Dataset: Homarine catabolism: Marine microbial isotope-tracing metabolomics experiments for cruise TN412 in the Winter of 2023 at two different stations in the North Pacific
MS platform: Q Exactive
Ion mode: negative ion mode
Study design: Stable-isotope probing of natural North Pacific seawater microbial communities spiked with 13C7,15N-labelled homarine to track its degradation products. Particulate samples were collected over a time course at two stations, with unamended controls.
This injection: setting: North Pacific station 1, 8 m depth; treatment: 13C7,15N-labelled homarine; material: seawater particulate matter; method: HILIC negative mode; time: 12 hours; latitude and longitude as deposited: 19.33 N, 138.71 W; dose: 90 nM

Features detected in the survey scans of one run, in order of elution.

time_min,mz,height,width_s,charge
7.12,61.001,3.7e5,23,-
7.14,135.019,4.1e4,5,-
7.15,87.044,2.7e5,186,-
7.15,61.027,8.1e4,9,-
7.17,61.017,2.2e5,5,-
7.18,102.055,9.3e4,68,-
7.20,141.066,5.3e4,15,-
7.20,129.045,4.9e4,5,-
7.20,144.975,4.2e4,44,-
7.21,118.040,4.9e5,51,-
7.21,170.047,4.7e4,12,-
7.21,214.109,4.4e4,17,-
7.21,293.176,4.3e4,15,-
7.23,215.010,5.1e4,48,-
7.26,116.034,5.2e4,15,-
7.26,337.906,4.7e4,27,-
7.26,96.959,4.2e4,6,-
7.27,214.081,1.6e5,32,-
7.29,166.062,8.3e4,33,-
7.29,159.030,5.3e4,35,-
7.29,232.084,4.3e4,27,-
7.30,61.017,2.1e5,9,-
7.30,336.328,4.1e4,17,-
7.32,199.062,5.0e4,39,-
7.34,187.081,4.5e4,21,-
7.34,68.024,4.3e4,5,-
7.35,76.969,3.0e5,31,-
7.35,167.057,1.4e5,198,-
7.35,100.039,9.9e4,17,-
7.35,223.074,4.7e4,12,-
7.35,85.040,4.7e4,58,-
7.35,131.061,4.4e4,25,-
7.35,123.030,4.4e4,20,-
7.37,99.019,1.4e5,57,-
7.37,164.065,4.1e4,77,-
7.38,119.035,5.8e4,13,-
7.38,119.043,4.5e4,22,-
7.38,151.070,4.3e4,14,-
7.41,214.080,1.4e5,76,-
7.41,61.027,7.3e4,16,-
7.41,215.010,5.0e4,9,-
7.43,61.001,3.4e5,10,-
7.44,132.019,5.3e4,37,-
7.44,132.039,5.2e4,27,-
7.47,112.051,5.0e4,26,-
7.47,207.088,4.7e4,34,-
7.47,137.054,4.5e4,35,-
7.49,131.043,6.2e4,24,-
7.49,76.003,5.7e4,63,-
7.49,185.046,4.4e4,10,-
7.50,118.040,4.7e5,6,-
7.50,61.027,7.4e4,13,-
7.50,124.059,4.4e4,24,-
7.50,172.051,4.1e4,29,-
7.52,168.050,1.0e5,208,-
7.52,127.050,9.3e4,17,-
7.52,228.089,8.8e4,8,-
7.52,172.070,6.5e4,17,-
7.52,226.074,5.7e4,11,-
7.52,223.074,5.6e4,15,-
7.52,242.105,5.4e4,23,-
7.52,134.054,4.9e4,17,-
7.52,96.044,4.8e4,53,-
7.52,146.046,4.7e4,22,-
7.52,241.085,4.5e4,21,-
7.52,377.984,4.3e4,16,-
7.52,107.060,4.3e4,10,-
7.52,251.105,4.1e4,9,-
7.55,140.985,6.0e4,19,-
7.55,158.055,4.2e4,34,-
7.56,96.959,4.7e4,17,-
7.56,187.098,4.3e4,10,-
7.63,61.017,2.5e5,6,-
7.64,61.017,1.6e5,6,-
7.64,115.006,4.0e4,8,-
7.69,208.110,1.2e5,25,-
7.70,130.086,5.8e4,17,-
7.78,118.040,4.6e5,6,-
7.78,214.082,1.1e5,13,-
7.78,417.229,5.3e4,27,-
7.80,166.062,9.7e4,26,-
7.80,61.027,7.3e4,36,-
7.80,182.047,4.7e4,12,-
7.81,81.045,5.0e5,29,-
7.81,76.987,1.9e5,8,-
7.81,61.004,6.0e4,11,-
7.81,76.003,5.7e4,13,-
7.81,116.034,4.7e4,27,-
7.81,64.018,4.4e4,16,-
7.83,187.081,4.3e4,23,-
7.83,78.918,4.3e4,20,-
7.83,96.044,4.2e4,32,-
7.84,119.048,6.1e4,47,-
7.86,213.089,1.1e5,17,-
7.86,80.916,4.6e4,64,-
7.87,119.035,5.7e4,16,-
7.87,172.070,5.0e4,25,-
7.89,146.024,4.7e4,43,-
7.89,170.047,4.6e4,27,-
7.90,103.998,5.3e4,12,-
